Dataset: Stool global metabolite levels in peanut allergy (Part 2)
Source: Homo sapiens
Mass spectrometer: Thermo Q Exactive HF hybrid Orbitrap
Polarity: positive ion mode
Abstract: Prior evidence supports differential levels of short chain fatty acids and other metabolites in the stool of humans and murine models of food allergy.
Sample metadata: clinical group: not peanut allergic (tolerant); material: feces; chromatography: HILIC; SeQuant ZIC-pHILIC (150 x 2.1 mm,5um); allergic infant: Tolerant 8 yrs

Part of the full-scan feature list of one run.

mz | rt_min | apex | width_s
168.946 | 14.57 | 1.2e5 | 11
145.071 | 14.59 | 1.5e5 | 21
130.087 | 14.59 | 1.1e5 | 77
234.077 | 14.62 | 5.1e5 | 24
152.128 | 14.62 | 3.0e5 | 72
194.103 | 14.62 | 1.7e5 | 16
180.045 | 14.62 | 1.3e5 | 31
137.984 | 14.62 | 1.3e5 | 9
74.097 | 14.62 | 1.2e5 | 14
145.103 | 14.64 | 7.1e5 | 12
144.719 | 14.64 | 1.7e5 | 11
145.550 | 14.64 | 1.4e5 | 27
147.134 | 14.64 | 1.2e5 | 24
193.101 | 14.64 | 1.1e5 | 15
238.154 | 14.66 | 2.0e5 | 28
89.108 | 14.66 | 1.3e5 | 11
270.180 | 14.66 | 1.1e5 | 25
144.983 | 14.68 | 3.4e5 | 8
227.158 | 14.70 | 6.6e5 | 22
193.100 | 14.70 | 1.7e5 | 5
277.102 | 14.70 | 1.5e5 | 21
277.104 | 14.70 | 1.4e5 | 16
90.092 | 14.72 | 2.8e5 | 17
194.102 | 14.74 | 1.4e5 | 8
145.165 | 14.76 | 6.0e5 | 7
238.156 | 14.76 | 2.2e5 | 20
128.071 | 14.76 | 1.2e5 | 41
194.103 | 14.80 | 1.2e5 | 11
145.166 | 14.84 | 3.3e5 | 13
148.061 | 14.84 | 1.6e5 | 23
132.102 | 14.86 | 4.5e5 | 49
142.123 | 14.88 | 3.3e5 | 29
227.159 | 14.88 | 1.8e5 | 6
90.092 | 14.91 | 4.7e5 | 30
213.099 | 14.93 | 4.1e5 | 26
137.983 | 14.93 | 2.0e5 | 15
133.028 | 14.95 | 1.4e5 | 12
270.059 | 14.99 | 2.0e5 | 13
116.071 | 14.99 | 1.2e5 | 34
270.061 | 15.01 | 2.8e5 | 10
214.091 | 15.03 | 1.5e5 | 15
145.103 | 15.06 | 1.7e5 | 11
142.939 | 15.08 | 4.9e5 | 26
146.980 | 15.10 | 3.2e5 | 90
287.162 | 15.12 | 1.2e5 | 32
76.065 | 15.14 | 1.2e5 | 19
149.108 | 15.18 | 2.3e5 | 29
164.921 | 15.18 | 1.6e5 | 13
169.098 | 15.18 | 1.3e5 | 50
86.097 | 15.22 | 7.2e5 | 38
123.041 | 15.22 | 3.7e5 | 18
246.182 | 15.22 | 2.1e5 | 19
120.102 | 15.22 | 1.2e5 | 23
123.595 | 15.33 | 2.5e5 | 17
126.103 | 15.33 | 2.1e5 | 6
226.156 | 15.33 | 1.6e5 | 15
246.180 | 15.33 | 1.6e5 | 27
213.098 | 15.35 | 1.2e5 | 18
76.089 | 15.35 | 1.1e5 | 13
161.129 | 15.37 | 3.3e5 | 21
89.072 | 15.39 | 1.3e5 | 32
213.099 | 15.42 | 1.2e5 | 17
234.076 | 15.44 | 2.4e5 | 43
131.091 | 15.46 | 5.2e5 | 5
116.071 | 15.46 | 1.1e5 | 21
106.087 | 15.48 | 4.8e5 | 24
104.071 | 15.48 | 3.7e5 | 7
260.196 | 15.48 | 1.8e5 | 18
131.145 | 15.50 | 6.0e5 | 9
252.169 | 15.50 | 3.1e5 | 29
227.138 | 15.50 | 1.5e5 | 18
180.044 | 15.50 | 1.1e5 | 18
126.103 | 15.52 | 4.9e5 | 28
164.067 | 15.52 | 2.3e5 | 11
260.198 | 15.52 | 1.9e5 | 17
375.192 | 15.52 | 1.5e5 | 14
131.172 | 15.52 | 1.2e5 | 7
252.171 | 15.54 | 2.8e5 | 28
227.139 | 15.54 | 2.0e5 | 24
74.061 | 15.54 | 1.9e5 | 78
147.113 | 15.54 | 1.1e5 | 14
131.144 | 15.56 | 7.2e5 | 9
123.041 | 15.61 | 4.3e5 | 23
131.101 | 15.61 | 2.1e5 | 13
375.189 | 15.61 | 1.8e5 | 26
168.946 | 15.61 | 1.8e5 | 18
153.102 | 15.63 | 1.8e5 | 8
130.762 | 15.67 | 4.4e5 | 7
131.474 | 15.67 | 1.7e5 | 10
161.129 | 15.67 | 1.4e5 | 5
130.763 | 15.67 | 1.3e5 | 10
131.476 | 15.69 | 3.2e5 | 13
131.063 | 15.69 | 3.0e5 | 5
130.790 | 15.69 | 1.8e5 | 18
137.597 | 15.69 | 1.7e5 | 20
130.087 | 15.69 | 1.5e5 | 13
137.984 | 15.71 | 2.0e5 | 38
180.087 | 15.71 | 1.8e5 | 29
165.103 | 15.71 | 1.6e5 | 16
123.092 | 15.71 | 1.6e5 | 6
